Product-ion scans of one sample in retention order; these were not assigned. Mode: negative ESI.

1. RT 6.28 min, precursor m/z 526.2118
strong (>30%): 184.070
medium (5-30%): 146.047 147.028
weak (<5%): 129.021

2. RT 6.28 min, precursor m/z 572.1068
strong (>30%): 304.981 346.047 408.007 547.187
medium (5-30%): 78.961 158.924 328.041 570.299

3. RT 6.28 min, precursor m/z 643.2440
strong (>30%): 572.075
medium (5-30%): 96.957 147.027 191.007 304.998 328.030 346.055 355.170 381.014 408.018 420.157 519.227 563.256 570.242

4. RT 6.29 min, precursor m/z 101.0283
strong (>30%): 56.999 60.993 84.954

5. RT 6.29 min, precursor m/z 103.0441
strong (>30%): 41.002
medium (5-30%): 41.411 59.014

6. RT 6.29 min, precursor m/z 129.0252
strong (>30%): 44.997 67.023 81.034 85.032

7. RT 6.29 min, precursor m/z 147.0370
strong (>30%): 57.036 85.029 101.024
medium (5-30%): 103.059 129.025

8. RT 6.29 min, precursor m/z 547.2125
strong (>30%): 75.010 113.019 161.048 446.087 467.176 511.154 529.162
medium (5-30%): 87.008 89.026 94.975 155.046 177.038 363.117 367.102

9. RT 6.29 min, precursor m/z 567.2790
strong (>30%): 267.106 547.187
medium (5-30%): 99.008 101.030 130.057 146.045 166.096 182.016 223.117 225.059 367.102 453.206 511.151 549.240

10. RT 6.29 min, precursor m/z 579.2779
strong (>30%): 87.006 189.085 567.242
medium (5-30%): 101.071 126.902 144.063 145.069 174.074 200.097 236.974 244.081 389.155 438.209 535.280

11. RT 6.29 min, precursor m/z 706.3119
strong (>30%): 146.048 147.028 154.045 155.046 156.037 189.095 197.061 198.029 226.089 252.096 253.054 257.069 605.234 688.269

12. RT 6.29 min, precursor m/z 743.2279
strong (>30%): 140.012 214.049 401.102 528.051 605.185 699.273 706.284
medium (5-30%): 146.048 149.046 149.836 156.033 174.051 237.080 241.111

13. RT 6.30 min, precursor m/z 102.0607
strong (>30%): 42.003

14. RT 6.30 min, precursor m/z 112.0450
strong (>30%): 41.999 68.016 79.960

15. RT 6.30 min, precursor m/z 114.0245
strong (>30%): 42.005 79.957

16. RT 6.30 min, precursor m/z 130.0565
strong (>30%): 41.999 58.033
medium (5-30%): 70.030 84.051 86.060

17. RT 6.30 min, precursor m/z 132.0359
strong (>30%): 58.031 72.009 99.923

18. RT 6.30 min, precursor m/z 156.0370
strong (>30%): 41.995 57.030 59.019 60.019 70.030 76.971 82.961

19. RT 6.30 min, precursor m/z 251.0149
strong (>30%): 59.013 188.985
medium (5-30%): 42.997 75.007 85.028 129.029 161.048 206.125 214.948 223.027
weak (<5%): 72.991 79.956 87.010 99.008

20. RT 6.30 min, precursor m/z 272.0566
strong (>30%): 136.002 138.022 182.020
medium (5-30%): 41.997 59.009 61.990 79.960 80.962 109.003 124.013 164.004 192.034 228.052 272.053

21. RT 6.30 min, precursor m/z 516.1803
strong (>30%): 146.045 174.046
medium (5-30%): 61.988 102.054 128.031 368.994 498.009

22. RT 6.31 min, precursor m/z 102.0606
strong (>30%): 42.001 59.013 61.988

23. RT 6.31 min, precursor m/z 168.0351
strong (>30%): 102.054
medium (5-30%): 72.008 74.025 80.966 98.024 100.041 128.034

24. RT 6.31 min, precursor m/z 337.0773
strong (>30%): 128.034 146.047
medium (5-30%): 102.055 168.029 301.035 319.042

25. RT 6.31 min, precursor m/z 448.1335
strong (>30%): 268.046
medium (5-30%): 80.968 89.026 138.053 146.042 157.009 178.013 250.043 358.084

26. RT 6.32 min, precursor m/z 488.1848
strong (>30%): 146.045
medium (5-30%): 102.055 128.033

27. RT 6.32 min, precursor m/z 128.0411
strong (>30%): 52.022 82.037 128.038

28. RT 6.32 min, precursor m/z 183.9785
strong (>30%): 102.054
medium (5-30%): 74.025 79.957 81.953 84.938 86.956 94.031 95.981 99.921 100.039 100.933 103.873 108.960 128.038

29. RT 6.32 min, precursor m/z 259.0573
strong (>30%): 42.002 59.017 69.030 72.992 78.918 83.053 87.006 98.027 113.025 114.998 128.025 130.044 141.068 199.172

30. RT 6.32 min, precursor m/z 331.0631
strong (>30%): 102.054 128.036 146.042 171.011 183.989 202.002 313.031 314.016
medium (5-30%): 57.974 78.958 153.001 186.012 224.023 295.028

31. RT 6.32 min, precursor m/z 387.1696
strong (>30%): 59.014 83.045 102.058 127.052 128.036 130.051 145.065 146.040 147.049 166.044 168.025 181.066 327.196 369.213

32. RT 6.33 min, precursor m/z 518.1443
strong (>30%): 146.045 150.968 196.023
medium (5-30%): 147.049 220.075 224.075 241.102 285.096 316.007 325.102 327.132 370.997 474.221 500.087

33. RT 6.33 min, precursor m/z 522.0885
strong (>30%): 353.030 375.011
medium (5-30%): 124.010 146.052 337.048 383.068
weak (<5%): 61.990 165.008 168.040 234.041 446.090 450.017 478.104 487.211

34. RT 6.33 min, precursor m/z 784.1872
strong (>30%): 346.052 437.086
medium (5-30%): 96.970 408.015 517.045
weak (<5%): 180.996 353.022 781.703

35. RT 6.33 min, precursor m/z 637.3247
strong (>30%): 187.113 190.074 231.129 260.077 405.148
medium (5-30%): 146.040 147.045 202.072 266.083 271.131 284.088 315.123 343.162 423.155

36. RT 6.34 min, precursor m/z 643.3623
strong (>30%): 510.289 608.293 625.311
medium (5-30%): 146.057 190.025 231.139 240.124 251.059 253.061 300.141 310.087 399.249 449.164 563.246

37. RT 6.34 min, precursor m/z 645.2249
strong (>30%): 129.016 146.050 193.038 203.094 303.074 424.176 498.031 510.293 565.235 582.356 625.325 627.329 643.201 643.318

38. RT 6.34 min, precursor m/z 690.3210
strong (>30%): 72.991 113.021 146.035 216.052 348.107 610.260 628.231 645.198 645.302 654.189 672.153
medium (5-30%): 112.040 128.036 129.011

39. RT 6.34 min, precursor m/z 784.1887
strong (>30%): 346.049 437.080
medium (5-30%): 96.968 180.994 517.054

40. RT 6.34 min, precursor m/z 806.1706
strong (>30%): 447.997 490.016 550.030 784.153
medium (5-30%): 113.022 172.075 184.066 206.972 240.926 246.864 346.034 437.109 766.237 784.338

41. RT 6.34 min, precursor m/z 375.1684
strong (>30%): 59.016 61.989 168.027 296.088
medium (5-30%): 72.990 87.001 96.009 113.021 128.037 158.046 184.008 200.037 225.998 226.122

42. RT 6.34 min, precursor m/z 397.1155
strong (>30%): 59.017 61.994 73.028 78.959 87.014 88.038 89.023 94.062 99.002 101.022 139.985 145.009 146.047 236.079

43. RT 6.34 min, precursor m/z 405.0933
strong (>30%): 61.990
medium (5-30%): 59.017 87.007 96.968 128.030 129.038 146.042 147.028 152.994 168.021 258.136 310.104 324.191 387.070

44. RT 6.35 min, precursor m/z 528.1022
strong (>30%): 61.989 128.033 146.045 337.043 359.041
medium (5-30%): 87.006 157.014 159.007 174.053 274.052 300.016 313.034 353.017 408.126

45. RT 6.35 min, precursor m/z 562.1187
strong (>30%): 224.063 253.047 271.055 303.028 305.044 499.305
medium (5-30%): 142.014 146.038 161.048 179.042 196.025 209.053 241.032 258.043

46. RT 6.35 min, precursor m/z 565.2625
strong (>30%): 87.011 100.039 112.957 175.074 244.081 464.191 477.179 517.201
medium (5-30%): 61.994 145.057 174.042 271.060 313.118 357.135

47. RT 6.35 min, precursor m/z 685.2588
strong (>30%): 380.180 538.027 613.280 667.338
medium (5-30%): 87.006 157.005 183.015 193.032 198.039 200.057 343.086 388.171 470.291 595.214

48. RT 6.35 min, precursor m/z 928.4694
strong (>30%): 87.006 183.022 277.050 291.044 306.120 333.043 339.050 384.081 409.163 449.161 530.051 685.241 885.155 911.403

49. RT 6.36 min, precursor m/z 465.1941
strong (>30%): 244.081
medium (5-30%): 75.009 87.007 100.039 122.976 145.011 150.056 168.065 172.101 200.089 257.119 389.151
weak (<5%): 79.955 84.023

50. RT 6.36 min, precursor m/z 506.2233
strong (>30%): 190.074 299.116 337.048 359.049
medium (5-30%): 61.989 100.044 167.086 168.021 172.095 200.095 209.088 244.070 248.073 302.028

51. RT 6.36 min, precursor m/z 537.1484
strong (>30%): 89.022 152.999 195.050 445.087
medium (5-30%): 119.042 124.013 175.022 177.043 190.068 191.053 193.044 220.125 313.014 359.031

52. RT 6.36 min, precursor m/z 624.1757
strong (>30%): 124.005 146.043 352.107 403.057 419.123 445.066 523.086 537.112
medium (5-30%): 61.990 243.991 259.212 291.023 297.163 299.068

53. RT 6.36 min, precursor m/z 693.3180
strong (>30%): 204.083 241.011 377.156 486.216 624.141
medium (5-30%): 130.057 146.043 245.031 323.025 325.176 341.131 383.120 403.037 675.231

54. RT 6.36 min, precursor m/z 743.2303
strong (>30%): 147.050 155.045 165.009 173.050 204.085 239.090 241.011 256.097 322.114 324.158 341.090 348.110 486.200 693.184

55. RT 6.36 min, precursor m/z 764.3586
strong (>30%): 311.167 743.205
medium (5-30%): 128.031 146.047 205.027 241.072 377.139 617.013 638.182 704.086 705.272 720.283 743.397 746.273

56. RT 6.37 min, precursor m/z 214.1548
strong (>30%): 78.964 81.037 84.033 86.064 99.045 100.076 109.049 112.040 126.043 152.999 170.158 212.063

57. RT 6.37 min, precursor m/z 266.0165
strong (>30%): 67.027 74.990 85.023 86.034 102.055 108.032 124.008 128.039 151.013 154.124 163.048 168.030 179.055 190.008

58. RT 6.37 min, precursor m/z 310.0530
strong (>30%): 42.000 55.020 61.990 75.011 100.039 103.060 111.007 128.026 136.043 166.029 184.043 206.028 210.021 228.035

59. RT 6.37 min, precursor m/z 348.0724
strong (>30%): 61.988 72.985 78.963 84.057 87.009 111.974 115.004 128.033 132.034 144.068 168.027 173.001 219.080 261.082

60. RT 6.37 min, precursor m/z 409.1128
strong (>30%): 59.013 71.013 78.916 87.009 95.952 102.057 114.022 115.003 116.074 117.999 146.048 173.035 192.032 391.175

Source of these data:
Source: Haliotis discus hannai
MS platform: ABI Sciex 5600 TripleTOF
Acclimation: 30 °C for 62 days
Treatment: 31 °C acute heat for 3 hours
Method: negative ion mode, HILIC
Material: hepatopancreas
Run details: chromatography: HILIC; Acquity UPLC BEH Amide (100 x 2.1mm, 1.7µm); heat exposure: group H exposure to 31°C for 3hours
Study: Metabolomics Adaptation of Juvenile Pacific Abalone Haliotis discus hannai to Heat Stress
